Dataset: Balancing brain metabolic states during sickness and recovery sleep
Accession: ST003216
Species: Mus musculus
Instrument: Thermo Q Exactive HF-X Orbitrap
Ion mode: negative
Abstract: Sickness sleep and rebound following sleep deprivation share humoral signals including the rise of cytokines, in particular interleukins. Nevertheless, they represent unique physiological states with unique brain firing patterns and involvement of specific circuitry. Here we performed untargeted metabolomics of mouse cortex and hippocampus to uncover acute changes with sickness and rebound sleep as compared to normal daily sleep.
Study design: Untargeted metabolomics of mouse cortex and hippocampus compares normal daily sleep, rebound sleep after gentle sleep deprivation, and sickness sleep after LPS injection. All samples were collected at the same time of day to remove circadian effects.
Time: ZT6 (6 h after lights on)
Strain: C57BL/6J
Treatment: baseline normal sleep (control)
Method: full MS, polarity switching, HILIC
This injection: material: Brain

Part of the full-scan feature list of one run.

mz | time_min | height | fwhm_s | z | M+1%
80.9649 | 14.45 | 1.9e5 | 7 | - | -
94.9902 | 14.47 | 3.2e6 | 3 | - | -
357.9098 | 14.47 | 2.3e5 | 218 | - | -
86.9755 | 14.47 | 1.7e5 | 16 | - | -
87.0450 | 14.51 | 3.0e6 | 20 | - | -
129.0919 | 14.51 | 2.5e6 | 15 | - | -
166.9935 | 14.51 | 9.4e5 | 18 | - | -
174.9744 | 14.52 | 1.1e6 | 6 | - | -
174.9477 | 14.52 | 3.0e5 | 18 | - | -
727.7964 | 14.52 | 2.3e5 | 101 | - | -
174.9524 | 14.54 | 1.3e6 | 30 | - | -
174.9368 | 14.54 | 8.7e5 | 6 | - | -
156.9613 | 14.54 | 3.5e5 | 8 | - | -
174.9693 | 14.54 | 3.0e5 | 16 | - | -
174.9524 | 14.56 | 1.1e6 | 23 | - | -
106.0409 | 14.56 | 3.3e5 | 7 | - | -
174.9758 | 14.58 | 1.2e6 | 7 | - | -
350.9083 | 14.60 | 4.2e5 | 32 | - | -
121.0293 | 14.62 | 3.8e6 | 8 | - | -
93.0344 | 14.62 | 3.5e6 | 19 | - | -
96.9695 | 14.62 | 1.5e6 | 8 | - | -
93.0012 | 14.62 | 7.7e5 | 59 | - | -
637.8309 | 14.62 | 1.9e5 | 6 | - | -
174.9416 | 14.64 | 2.5e5 | 9 | - | -
174.9395 | 14.66 | 3.6e5 | 12 | - | -
156.9618 | 14.66 | 3.4e5 | 23 | - | -
89.0243 | 14.67 | 1.1e6 | 18 | - | -
129.0919 | 14.69 | 2.2e6 | 5 | - | -
174.9638 | 14.69 | 3.5e5 | 19 | - | -
174.9698 | 14.69 | 2.7e5 | 25 | - | -
176.9606 | 14.71 | 2.0e6 | 20 | - | -
174.9648 | 14.71 | 2.9e5 | 14 | - | -
441.1116 | 14.71 | 1.4e5 | 23 | - | -
87.4763 | 14.71 | 1.4e5 | 12 | - | -
166.9935 | 14.73 | 9.3e5 | 7 | - | -
143.1076 | 14.75 | 3.1e6 | 27 | - | -
174.9747 | 14.75 | 1.1e6 | 6 | - | -
135.0450 | 14.77 | 2.7e5 | 48 | - | -
638.8130 | 14.77 | 1.4e5 | 15 | - | -
121.0293 | 14.79 | 3.8e6 | 15 | - | -
93.0345 | 14.79 | 3.7e6 | 15 | - | -
129.0920 | 14.79 | 2.4e6 | 6 | - | -
564.8404 | 14.79 | 2.1e5 | 77 | - | -
174.9521 | 14.81 | 1.5e6 | 25 | - | -
128.0352 | 14.81 | 9.3e5 | 46 | - | -
448.8974 | 14.81 | 1.5e5 | 70 | - | -
94.9902 | 14.84 | 3.1e6 | 26 | - | -
166.9935 | 14.84 | 1.0e6 | 12 | - | -
156.9425 | 14.84 | 4.3e5 | 27 | - | -
138.0195 | 14.86 | 3.5e6 | 9 | - | -
129.0920 | 14.88 | 2.3e6 | 9 | - | -
84.0090 | 14.88 | 1.7e6 | 27 | - | -
724.8165 | 14.88 | 1.5e5 | 24 | - | -
901.7780 | 14.90 | 2.4e5 | 41 | - | -
80.9650 | 14.90 | 1.8e5 | 18 | - | -
350.9368 | 14.90 | 1.7e5 | 23 | - | -
550.8303 | 14.92 | 8.2e5 | 118 | - | -
350.9086 | 14.92 | 4.5e5 | 35 | - | -
174.9494 | 14.92 | 3.7e5 | 12 | - | -
174.9707 | 14.92 | 2.2e5 | 17 | - | -
121.0294 | 14.94 | 3.6e6 | 7 | - | -
106.0409 | 14.96 | 3.3e5 | 5 | - | -
350.9725 | 14.96 | 2.7e5 | 46 | - | -
109.0406 | 14.96 | 2.0e5 | 7 | - | -
138.0195 | 14.97 | 3.7e6 | 11 | - | -
143.1076 | 14.99 | 3.2e6 | 7 | - | -
174.9610 | 14.99 | 1.3e6 | 74 | - | -
174.9763 | 14.99 | 8.5e5 | 6 | - | -
350.9332 | 14.99 | 3.9e5 | 71 | - | -
156.9497 | 15.01 | 3.5e5 | 16 | - | -
80.9650 | 15.01 | 1.4e5 | 9 | - | -
93.0345 | 15.03 | 3.6e6 | 7 | - | -
87.0451 | 15.03 | 3.2e6 | 24 | - | -
129.0920 | 15.05 | 2.4e6 | 10 | - | -
234.9357 | 15.05 | 6.1e5 | 71 | - | -
174.9748 | 15.07 | 1.2e6 | 10 | - | -
93.0345 | 15.09 | 3.6e6 | 10 | - | -
176.9606 | 15.09 | 1.9e6 | 14 | - | -
350.9761 | 15.09 | 2.4e5 | 48 | - | -
78.9590 | 15.11 | 3.9e6 | 11 | - | -
73.0294 | 15.11 | 2.0e6 | 25 | - | -
174.9702 | 15.11 | 2.9e5 | 15 | - | -
350.8689 | 15.11 | 2.5e5 | 18 | - | -
174.9983 | 15.11 | 1.9e5 | 48 | - | -
87.9767 | 15.11 | 1.5e5 | 27 | - | -
174.9380 | 15.12 | 1.1e6 | 19 | - | -
93.0012 | 15.12 | 7.8e5 | 7 | - | -
156.9298 | 15.12 | 3.6e5 | 5 | - | -
174.9522 | 15.14 | 1.3e6 | 51 | - | -
89.0244 | 15.14 | 1.2e6 | 10 | - | -
350.9081 | 15.14 | 3.9e5 | 24 | - | -
156.9419 | 15.14 | 3.6e5 | 14 | - | -
84.0090 | 15.16 | 1.8e6 | 12 | - | -
174.9687 | 15.16 | 2.0e5 | 21 | - | -
174.9761 | 15.18 | 9.6e5 | 3 | - | -
174.9621 | 15.18 | 8.5e5 | 14 | - | -
174.9630 | 15.18 | 5.2e5 | 6 | - | -
889.8044 | 15.18 | 3.3e5 | 63 | - | -
156.9514 | 15.18 | 1.6e5 | 8 | - | -
105.9358 | 15.20 | 2.2e5 | 117 | - | -
219.1753 | 15.24 | 2.8e6 | 41 | - | -
73.0294 | 15.24 | 1.9e6 | 17 | - | -
813.7958 | 15.24 | 2.4e5 | 45 | - | -
138.0195 | 15.26 | 3.8e6 | 17 | - | -
96.9695 | 15.26 | 1.4e6 | 15 | - | -
128.0352 | 15.26 | 9.0e5 | 16 | - | -
388.8764 | 15.26 | 1.7e5 | 41 | - | -
78.9590 | 15.27 | 3.4e6 | 6 | - | -
966.7962 | 15.27 | 4.1e5 | 89 | - | -
80.9651 | 15.27 | 2.1e5 | 21 | - | -
174.9369 | 15.31 | 8.9e5 | 3 | - | -
78.9590 | 15.33 | 3.6e6 | 6 | - | -
156.9498 | 15.33 | 3.4e5 | 30 | - | -
87.0451 | 15.35 | 3.2e6 | 10 | - | -
392.8767 | 15.35 | 1.4e6 | 227 | - | -
96.9694 | 15.37 | 1.1e6 | 5 | - | -
129.0919 | 15.39 | 2.5e6 | 5 | - | -
174.9375 | 15.39 | 1.1e6 | 11 | - | -
902.7582 | 15.39 | 3.4e5 | 115 | - | -
728.7966 | 15.39 | 1.5e5 | 16 | - | -
350.9087 | 15.41 | 3.9e5 | 32 | - | -
78.9590 | 15.42 | 3.8e6 | 7 | - | -
87.0450 | 15.42 | 3.4e6 | 5 | - | -
96.9695 | 15.42 | 1.4e6 | 15 | - | -
115.0399 | 15.42 | 9.4e5 | 46 | - | -
238.8916 | 15.44 | 2.1e6 | 21 | - | -
84.0090 | 15.44 | 1.7e6 | 28 | - | -
93.0012 | 15.44 | 8.2e5 | 17 | - | -
73.0294 | 15.48 | 1.8e6 | 6 | - | -
212.9124 | 15.48 | 2.4e5 | 107 | - | -
138.0195 | 15.52 | 3.8e6 | 8 | - | -
78.9590 | 15.52 | 3.7e6 | 5 | - | -
174.9395 | 15.52 | 5.7e5 | 6 | - | -
174.9441 | 15.52 | 2.7e5 | 9 | - | -
802.8048 | 15.52 | 2.5e5 | 62 | - | -
87.0450 | 15.54 | 3.3e6 | 7 | - | -
174.9525 | 15.54 | 1.0e6 | 8 | - | -
174.9505 | 15.54 | 5.2e5 | 6 | - | -
252.9339 | 15.54 | 3.9e5 | 188 | - | -
83.0250 | 15.57 | 1.7e5 | 7 | - | -
94.9929 | 15.57 | 1.5e5 | 15 | - | -
174.9750 | 15.59 | 1.1e6 | 11 | - | -
128.0352 | 15.61 | 9.7e5 | 24 | - | -
196.9385 | 15.63 | 1.9e6 | 118 | - | -
174.9520 | 15.63 | 1.4e6 | 12 | - | -
96.9695 | 15.63 | 1.4e6 | 45 | - | -
174.9377 | 15.63 | 1.1e6 | 15 | - | -
174.9629 | 15.63 | 6.3e5 | 8 | - | -
350.9086 | 15.63 | 4.1e5 | 14 | - | -
78.9590 | 15.65 | 3.4e6 | 8 | - | -
156.9429 | 15.65 | 2.9e5 | 11 | - | -
350.9096 | 15.65 | 2.9e5 | 10 | - | -
350.9372 | 15.65 | 1.8e5 | 9 | - | -
94.9902 | 15.67 | 2.8e6 | 12 | - | -
174.9528 | 15.67 | 9.1e5 | 11 | - | -
174.9485 | 15.67 | 3.5e5 | 9 | - | -
143.1076 | 15.69 | 3.3e6 | 6 | - | -
87.0451 | 15.69 | 3.2e6 | 8 | - | -
219.1753 | 15.69 | 2.8e6 | 6 | - | -
176.9607 | 15.69 | 1.7e6 | 15 | - | -
156.9498 | 15.69 | 2.9e5 | 7 | - | -
174.9425 | 15.69 | 2.8e5 | 9 | - | -
174.9695 | 15.69 | 2.5e5 | 5 | - | -
825.7694 | 15.69 | 1.4e5 | 14 | - | -
129.0920 | 15.71 | 2.5e6 | 20 | - | -
73.0294 | 15.71 | 2.0e6 | 8 | - | -
93.0012 | 15.71 | 8.9e5 | 17 | - | -
725.8129 | 15.71 | 2.8e5 | 18 | - | -
824.7861 | 15.71 | 1.6e5 | 9 | - | -
913.7514 | 15.71 | 1.5e5 | 8 | - | -
748.7757 | 15.71 | 1.4e5 | 6 | - | -
171.1390 | 15.72 | 1.5e6 | 23 | - | -
801.8229 | 15.72 | 4.0e5 | 9 | - | -
713.8405 | 15.72 | 3.9e5 | 9 | - | -
812.8134 | 15.72 | 2.8e5 | 8 | - | -
900.7960 | 15.72 | 2.7e5 | 7 | - | -
572.8123 | 15.72 | 1.7e5 | 11 | - | -
548.8666 | 15.74 | 3.8e6 | 10 | 1 | 3
724.8322 | 15.74 | 8.0e5 | 9 | - | -
736.8038 | 15.74 | 2.4e5 | 6 | - | -
637.8310 | 15.74 | 2.3e5 | 8 | - | -
625.8576 | 15.74 | 2.2e5 | 10 | - | -
912.7688 | 15.74 | 1.7e5 | 7 | - | -
648.8215 | 15.74 | 1.4e5 | 6 | - | -
746.8140 | 15.76 | 6.8e5 | 7 | - | -
647.8400 | 15.76 | 5.0e5 | 6 | - | -
735.8228 | 15.76 | 4.4e5 | 5 | - | -
636.8494 | 15.76 | 4.2e5 | 7 | - | -
922.7776 | 15.76 | 2.0e5 | 5 | - | -
823.8046 | 15.76 | 2.0e5 | 6 | - | -
911.7864 | 15.76 | 1.7e5 | 6 | - | -
659.8131 | 15.76 | 1.6e5 | 5 | - | -
414.8586 | 15.76 | 1.6e5 | 9 | - | -
219.1753 | 15.78 | 2.9e6 | 41 | - | -
570.8486 | 15.78 | 2.4e6 | 7 | 1 | 4
174.9385 | 15.78 | 8.0e5 | 7 | - | -
658.8311 | 15.78 | 3.6e5 | 5 | - | -
559.8577 | 15.78 | 2.8e5 | 7 | - | -
757.8043 | 15.78 | 2.7e5 | 5 | - | -
845.7863 | 15.78 | 1.4e5 | 5 | - | -
